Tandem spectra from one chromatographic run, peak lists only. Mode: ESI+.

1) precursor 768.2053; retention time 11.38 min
strong (>30%): 765.5229 765.1859 764.8521 753.4963 737.5027 721.4911 721.1596 720.8297 695.4554 679.4600 621.4174 563.3729 562.3700 533.3487 505.3350 504.3312 496.3315 475.3077 467.8115 467.3100 463.2918 447.2935 446.2887 438.2879 417.2653 409.2669 405.2465 389.2502 388.2464 380.2480 233.1770 175.1365 157.1271 117.0963 115.0810 99.0848

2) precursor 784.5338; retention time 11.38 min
strong (>30%): 784.5340
medium (5-30%): 497.3229
weak (<5%): 739.4810 737.5009 681.4418 679.4624 623.3998 621.4139 613.4001 584.8866 584.3843 563.3778 555.8635 555.3597 526.8417 526.3425 525.3486 505.3343 497.8233 496.3302 468.2988 467.3107 447.2937 439.2784 438.2884 410.2605 409.2654 391.2326 389.2554 381.2374 352.2164 233.1779 175.1384 157.1071 117.0962 99.0856

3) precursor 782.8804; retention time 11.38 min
strong (>30%): 779.8576 779.5293 739.4811 737.5013 679.4659 623.4018 621.4194 613.4022 584.3833 563.3734 555.8631 555.3614 526.3441 525.3486 507.3165 505.3335 497.3213 496.3306 468.3016 467.3102 449.2741 447.2939 439.7822 439.2799 438.2871 410.2604 409.2674 391.2334 389.2517 381.2380 233.1776 175.1380 157.1278 117.0965 115.0799 99.0851

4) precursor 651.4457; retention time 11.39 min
strong (>30%): 649.4267 648.9261 648.4433 643.4193 606.3947 592.3812 585.3794 570.3811 563.3737 554.3666 540.3571 526.3431 519.3361 511.3362 505.3282 498.3239 496.3363 490.3181 482.3163 467.3106 461.2954 453.2893 447.2845 446.2861 440.2686 438.2890 431.2775 402.2617 395.2553 373.2371 351.2261 133.0913 117.0965 108.0910

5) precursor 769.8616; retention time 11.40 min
strong (>30%): 769.8600
weak (<5%): 753.4972 737.5042 721.4951 721.1625 720.8268 695.4556 679.4594 637.4126 621.4167 591.3931 563.3765 562.3708 533.8506 533.3479 511.3339 505.3323 504.3293 496.3299 475.3085 467.3099 447.2949 446.2871 438.7919 438.2896 417.2666 409.2704 405.2473 389.2532 388.2475 380.2487 233.1799 175.1380 157.1274 117.0958 99.0859

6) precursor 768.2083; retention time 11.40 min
strong (>30%): 765.1839 764.8514 753.5013 737.5023 721.4979 721.1593 720.8276 695.4526 679.4648 637.4117 621.4163 563.3745 562.3698 533.3483 521.3298 505.3364 504.3296 496.3313 475.3084 467.3099 463.2909 460.3016 447.2932 446.2893 438.2907 417.2650 409.2701 389.2529 388.2474 380.2489 233.1779 175.1378 157.1259 117.0955 115.0807 99.0858

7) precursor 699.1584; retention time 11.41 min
strong (>30%): 679.4589 621.4184 563.3762 554.3743 525.3528 505.3354 496.3326 467.3120 447.2943 438.2905 409.2694 389.2537 380.2484 233.1789 186.1287 175.1373 157.1270 117.0960
medium (5-30%): 680.4624 622.4205 583.3959 564.3799 506.3410 496.8315 467.8114 438.7926 409.7719 371.2424 351.2292 331.2112 313.2021 157.1087 115.0809 108.0913 99.0857 87.0498

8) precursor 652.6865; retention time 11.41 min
strong (>30%): 652.6879
medium (5-30%): 563.3766 554.3716 496.3307 467.3176 117.0963
weak (<5%): 639.3930 621.4077 614.3952 583.3943 556.3549 548.3684 527.3329 526.3394 525.3519 518.3478 512.3317 511.3340 505.3283 489.3276 482.3194 475.3084 469.2962 460.3013 439.2823 438.2885 431.2856 409.2691 389.2402 373.2347 175.1374 133.0907 115.0804

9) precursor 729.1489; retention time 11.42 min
strong (>30%): 707.1558 706.8203 706.4860 706.1513
medium (5-30%): 726.8281 726.4956 726.1657 725.8333 725.4963 707.4899
weak (<5%): 727.4730 711.4755 711.2249 707.8210 706.3898 505.3398 447.2940 438.2868 175.1375 117.0961

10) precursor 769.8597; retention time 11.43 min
strong (>30%): 769.8593
weak (<5%): 753.4968 737.5015 721.1642 695.4546 679.4567 637.4138 621.4197 591.3912 563.3760 562.3698 533.8509 533.3499 525.3542 505.3347 504.8300 504.3295 496.3315 475.3073 467.8116 467.3115 463.2896 447.2923 446.2863 438.2896 417.2659 409.2689 405.2479 389.2516 388.2454 380.2481 233.1773 175.1377 133.0912 117.0964 99.0859

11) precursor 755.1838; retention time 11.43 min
strong (>30%): 755.1836
medium (5-30%): 706.8188 706.4861 706.1489 467.3101 409.2694 395.2545 117.0955
weak (<5%): 737.5011 709.4707 679.4583 651.4308 621.4186 569.3796 563.3760 540.3582 535.3487 525.3508 511.3379 505.3340 496.3326 482.8186 482.3140 477.3029 453.7948 453.2928 447.2926 438.2906 424.2752 419.2632 389.2516 366.2355 361.2198 175.1366 157.1269 99.0862

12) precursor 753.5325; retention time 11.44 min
strong (>30%): 750.8469 750.5093 750.1750 737.5033 709.4709 706.8191 706.4879 706.1523 679.4603 651.4312 621.4187 511.3378 505.3350 482.3122 477.3033 467.3083 453.2947 447.2944 438.2929 424.2743 409.2708 395.2546 389.2497 380.2510 366.2310 361.2206 233.1775 175.1371 157.1259 117.0968
medium (5-30%): 707.1545 593.3923 563.3774 540.3571 525.3535 419.2667

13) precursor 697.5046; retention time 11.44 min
strong (>30%): 679.4606 621.4183 563.3784 554.3754 525.8509 525.3533 505.3367 496.8313 496.3314 467.8140 467.3122 447.2941 438.7929 438.2904 409.7700 409.2693 389.2530 380.2497 371.2428 351.2273 331.2116 313.2021 233.1783 186.1290 175.1366 157.1263 117.0962 115.0804
medium (5-30%): 680.4628 612.4136 564.3796 554.8710 506.3382 157.1109 99.0854 87.0497

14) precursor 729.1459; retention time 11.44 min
strong (>30%): 707.1539 706.8192 706.4855 706.1504
medium (5-30%): 726.8350 726.5008 726.1655 725.8326 725.4981 707.4877
weak (<5%): 727.4808 711.4714 711.2232 707.8254 467.3124 117.0956 99.0855

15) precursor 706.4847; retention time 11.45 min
strong (>30%): 706.4847
medium (5-30%): 679.4586 621.4174 563.3754 505.3346 496.3309 467.3095 447.2937 438.2884 409.2674
weak (<5%): 680.4606 622.4208 583.3936 564.3787 554.8738 554.3718 525.8542 525.3527 506.3378 496.8322 467.8116 438.7915 409.7708 389.2519 380.7497 380.2477 371.2426 351.2280 331.2117 313.2005 233.1784 186.1283 175.1370 157.1081 117.0960 99.0861

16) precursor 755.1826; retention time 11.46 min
strong (>30%): 755.1837
medium (5-30%): 706.4854 706.1500 482.3139
weak (<5%): 737.5017 709.4694 706.8181 679.4619 651.4273 621.4177 593.3887 569.3796 563.3777 540.3574 525.3538 511.3354 505.3337 496.3310 477.3058 467.3096 453.7962 453.2953 447.2940 438.7902 438.2888 424.2737 419.2639 409.2686 395.2547 389.2529 380.2464 366.2341 361.2213 175.1378 157.1252 117.0952

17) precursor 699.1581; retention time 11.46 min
strong (>30%): 679.4587 621.4163 563.3772 525.3514 505.3348 496.3310 467.8124 467.3100 447.2946 438.2901 409.2699 389.2534 380.2481 233.1786 186.1282 175.1367 157.1089 117.0962
medium (5-30%): 680.4658 583.3933 554.3735 525.8530 506.3382 496.8333 448.2966 438.7925 429.2848 409.7720 371.2431 351.2265 331.2124 313.2016 157.1269 115.0804 108.0911 99.0857

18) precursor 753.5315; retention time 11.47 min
strong (>30%): 750.8428 750.5105 737.5005 709.4676 706.8206 706.4833 706.1508 679.4617 651.4275 621.4197 569.3766 563.3765 540.3546 535.3458 525.3547 511.8403 511.3338 505.3332 496.3302 482.8190 482.3133 477.3048 467.3108 453.2946 447.2932 438.2908 424.2760 419.2635 409.2691 395.2546 389.2523 233.1786 175.1377 157.1267 117.0956 99.0863

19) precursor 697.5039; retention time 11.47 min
strong (>30%): 679.4602 621.4192 563.3774 554.3722 525.3531 505.3347 496.8345 496.3295 467.8097 467.3116 447.2936 438.7906 438.2904 409.7699 409.2695 389.2524 380.2477 351.2249 331.2131 233.1779 186.1290 175.1368 157.1260 157.1086 117.0962
medium (5-30%): 695.7288 695.4689 680.4648 554.8761 371.2422 313.2007 215.1514 115.0803 108.0916 99.0850 87.0487

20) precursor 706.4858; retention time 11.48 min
strong (>30%): 706.4861
medium (5-30%): 679.4603 621.4186 505.3361 496.3313 467.3110 447.2942 438.2906 409.2695
weak (<5%): 680.4638 622.4236 583.3964 563.3773 554.8743 554.3733 525.8544 525.3527 496.8327 467.8126 448.2983 438.7926 409.7707 389.2539 380.7499 380.2491 371.2423 351.2282 331.2121 313.2012 233.1790 186.1281 175.1372 157.1259 157.1088 117.0963 99.0862

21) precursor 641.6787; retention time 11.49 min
strong (>30%): 641.6810
medium (5-30%): 639.3955 525.3529 467.3105
weak (<5%): 621.4114 581.3495 563.3649 562.3646 554.8726 554.3671 525.8584 518.3472 505.3218 496.8344 496.3299 491.3189 489.3245 483.3092 476.8043 467.8131 447.2978 446.2791 438.2889 431.2807 409.2676 389.2358 380.2480 349.1860 233.1798 177.1167 117.0943

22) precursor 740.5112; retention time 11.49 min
strong (>30%): 740.5087
medium (5-30%): 737.5023 721.4960 721.1610 720.8264 496.3347 467.3111 460.3036 438.2901 431.2827 409.2692 117.0962
weak (<5%): 723.4857 721.8372 679.4630 665.4426 621.4152 563.3796 549.3590 525.8547 525.3503 518.3459 505.3387 491.3200 489.3227 460.8003 447.2920 438.7931 433.2787 402.2626 389.2546 380.2521 373.2399 179.1206 175.1365 99.0864

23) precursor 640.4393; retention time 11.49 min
strong (>30%): 638.7763 638.4255 638.1826 621.4097 592.3878 583.9028 563.8651 563.3594 554.8793 554.3741 547.3636 525.8527 525.3562 505.3197 497.3354 496.8345 496.3304 476.2957 467.8149 467.3114 454.2868 447.2916 446.2880 438.7933 438.2904 431.2780 409.2757 403.2491 389.2504 331.2078 157.1294 133.0909

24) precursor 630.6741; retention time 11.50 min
strong (>30%): 630.6736
medium (5-30%): 525.3540 467.3056 460.3067 226.9567
weak (<5%): 621.4139 605.4054 576.3865 548.3538 525.8483 519.3348 518.3484 512.3261 496.8298 496.3356 490.3153 468.3045 453.2907 439.2845 438.7898 438.2887 431.2865 424.2730 409.7763 409.2682 389.2525 380.2473 233.1806 158.9690 87.0500

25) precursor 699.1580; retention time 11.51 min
strong (>30%): 679.4603 621.4162 563.3767 554.3724 525.3531 505.3344 496.3316 467.3108 447.2932 438.2898 409.2692 389.2539 380.2493 233.1782 175.1376 117.0959 99.0857
medium (5-30%): 680.4625 622.4208 583.3939 525.8578 506.3395 496.8361 467.8127 448.2989 438.7919 409.7723 371.2430 351.2282 331.2120 313.2026 215.1512 186.1287 157.1261 157.1086 115.0806

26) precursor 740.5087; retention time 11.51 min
strong (>30%): 740.5088
medium (5-30%): 737.5002 721.4963 721.1611 720.8258 505.3358 489.3234 460.3025 431.2830 409.2694 117.0962
weak (<5%): 723.4835 679.4594 665.4464 621.4236 576.3894 563.3782 547.3643 525.3511 518.3431 496.3329 491.3204 467.8096 467.3116 460.8058 447.2943 438.7884 438.2910 433.2780 402.2600 389.2520 380.2478 375.2378 233.1792 175.1376 99.0857

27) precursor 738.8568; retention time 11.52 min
strong (>30%): 736.4985 736.1718 735.8373 735.5016 723.4880 721.4961 721.1625 720.8293 679.4599 621.4185 563.3782 547.3667 525.3539 518.3477 505.3368 496.3302 491.3202 489.3258 467.3108 460.3008 447.2946 438.2919 433.2770 431.2794 409.2686 402.2602 389.2526 380.2477 233.1796 175.1367 117.0962
medium (5-30%): 736.9935 549.3583 431.7877 186.1282 157.1274

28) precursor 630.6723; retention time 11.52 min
strong (>30%): 630.6748
medium (5-30%): 525.3539 438.2892
weak (<5%): 612.4178 570.3686 554.3719 541.3442 525.8592 518.8490 512.3213 505.3396 496.3347 489.3223 467.8104 467.3076 453.2907 447.2910 446.2882 431.2777 409.7702 409.2672 380.2452 371.2435 363.2010 226.9545 158.9683 133.0915 117.0954 90.9819

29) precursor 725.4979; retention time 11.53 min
strong (>30%): 725.4986 706.8196 706.4847 706.1512
medium (5-30%): 722.4921 722.2302 722.1627 721.8298 721.4970 707.4874 707.1544 679.4620 621.4190 563.3773 525.3537 505.3360 496.8324 496.3318 467.3123 447.2950 438.2910 409.2717 389.2539 380.2487
weak (<5%): 721.9771 680.4602 583.3925 554.3706 467.8126 438.7919 351.2282 313.2032 233.1777 186.1277 175.1368 117.0963

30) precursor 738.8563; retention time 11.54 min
strong (>30%): 736.4936 736.1721 735.8380 735.5032 723.4865 720.8271 679.4604 665.4436 621.4166 607.4022 563.3754 547.3640 525.3529 518.8457 518.3451 505.3355 496.8338 496.3304 491.3191 489.3227 467.3121 460.3004 447.2949 438.2897 433.2782 431.2824 409.2684 402.2637 389.2525 380.2507 375.2370 373.2414 233.1784 175.1374 157.1264 117.0960

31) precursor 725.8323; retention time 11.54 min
strong (>30%): 725.8325 706.4858 706.1505
medium (5-30%): 707.1544 706.8209 679.4611 621.4171 563.3759 505.3356 496.3309 467.3099 447.2930 438.2909 409.2703 389.2523 117.0956
weak (<5%): 722.4915 722.1638 707.4932 622.4225 583.8965 583.3922 554.3728 525.8555 525.3523 496.8295 467.8127 438.7929 409.7740 380.2481 313.1998 233.1796 186.1285 175.1363 157.1253 115.0806

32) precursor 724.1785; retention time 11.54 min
strong (>30%): 721.8280 721.4963 721.1607 720.8267 706.1506
medium (5-30%): 722.4860 722.2291 722.1630 706.8178 706.4861 679.4630 621.4180 563.3748 525.3523 505.3357 496.3318 467.8127 467.3102 447.2933 438.2897 409.2698 389.2545 380.2484 175.1369
weak (<5%): 721.9750 707.1549 680.4616 554.3729 525.8530 496.8336 438.7901 409.7683 233.1777 186.1281 117.0959 87.0495

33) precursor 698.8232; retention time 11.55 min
strong (>30%): 679.4597 621.4170 563.3760 525.3517 505.3363 496.3300 467.3101 447.2947 438.2914 409.2688 389.2528 380.2485 233.1775 175.1370 117.0954
medium (5-30%): 695.7241 695.4717 622.4182 583.3936 564.3821 554.3735 525.8508 496.8329 467.8116 448.2968 438.7924 409.7702 371.2405 351.2297 313.2001 186.1277 157.1268 157.1058 115.0806 99.0852 87.0501

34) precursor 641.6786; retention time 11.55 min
strong (>30%): 641.6803
medium (5-30%): 525.8510 525.3535 505.3284 496.8319 496.3352 467.3077 447.2903 438.2907 380.2510
weak (<5%): 639.3903 621.4104 583.8974 583.3934 563.3695 554.8771 554.3680 540.3475 476.3056 467.8155 460.3022 409.7752 409.2630 402.2610 389.2467 363.8891 349.1906 175.1367

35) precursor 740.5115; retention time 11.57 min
strong (>30%): 740.5109
medium (5-30%): 467.3132
weak (<5%): 738.5082 737.5038 723.4878 679.4637 665.4476 621.4203 607.4047 563.3815 547.3668 525.3545 518.3470 505.3362 496.3360 491.3211 489.8257 489.3265 467.8157 460.8064 460.3052 447.2955 438.2927 433.2805 431.7850 431.2822 409.2718 402.2629 389.2548 380.2508 375.2377 373.2406 175.1382 157.1270 117.0963 99.0861

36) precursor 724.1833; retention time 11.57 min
strong (>30%): 721.4977 721.1642 720.8278 706.4883 706.1545
medium (5-30%): 722.4976 722.1664 721.8318 706.8216 680.4658 679.4645 621.4205 612.4158 583.3973 563.3806 554.3736 525.8556 525.3529 505.3372 496.8365 496.3326 467.8125 467.3120 447.2965 438.7938 438.2929 409.7740 409.2704 389.2547 380.2490 244.1709 233.1795 186.1296 175.1385 157.1273 117.0963

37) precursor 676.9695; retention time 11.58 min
strong (>30%): 675.4630 675.1953 674.9553 674.7020 674.4537 641.4384 621.4197 599.3923 563.3727 562.3674 554.3762 548.8542 548.3685 533.3467 511.3432 497.3253 496.3349 483.3037 475.3081 469.3000 467.3099 460.3070 447.2819 446.2904 439.2820 431.2820 419.2648 410.2613 409.2641 389.2519 175.1385 133.0916 117.0961 115.0803 89.0651

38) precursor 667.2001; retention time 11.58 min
strong (>30%): 667.2000
medium (5-30%): 664.1978 663.7012 577.3804 497.3277 475.3083 432.2779 226.9559 133.0923
weak (<5%): 664.4349 663.9401 620.4136 613.4059 548.3597 519.3350 497.8251 449.2733 446.2855 439.2826 425.2689 424.2770 417.2693 410.2633 395.2584 388.2469 233.1762 177.1164 175.1386 117.0969 99.0864 87.0504

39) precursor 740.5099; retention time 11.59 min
strong (>30%): 740.5099
medium (5-30%): 460.3046
weak (<5%): 737.5007 723.4875 679.4590 665.4462 621.4199 607.4062 576.3855 563.3767 549.3625 547.3669 525.3547 518.3464 505.3373 496.3313 491.3228 489.8276 489.3247 467.8148 467.3101 460.8060 447.2939 438.2915 433.2807 431.7833 431.2831 409.2708 402.2628 389.2539 380.2487 373.2399 186.1294 175.1376 157.1262 117.0960

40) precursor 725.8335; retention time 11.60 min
strong (>30%): 725.8348
medium (5-30%): 706.4874 706.1517 679.4614 621.4213 505.3371 496.3339 467.3109 447.2944 438.2916 409.2701 389.2528 380.2490
weak (<5%): 706.8232 680.4648 612.4188 583.3948 563.3776 554.8770 554.3746 525.8561 525.3541 496.8345 467.8145 438.7928 409.7722 371.2439 351.2287 331.2120 313.2018 233.1795 186.1293 175.1378 157.1266 157.1080 117.0961

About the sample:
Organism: Mus musculus
Acquired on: impact
Sample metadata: health: healthy; method: LC-MS C18 positive ESI, maXis Impact; extract: 50% methanol; time: day 24 post-infection; latitude and longitude as deposited: 32.84 N, 117.26 W; infection phase: post; material: feces; treatment: uninfected control
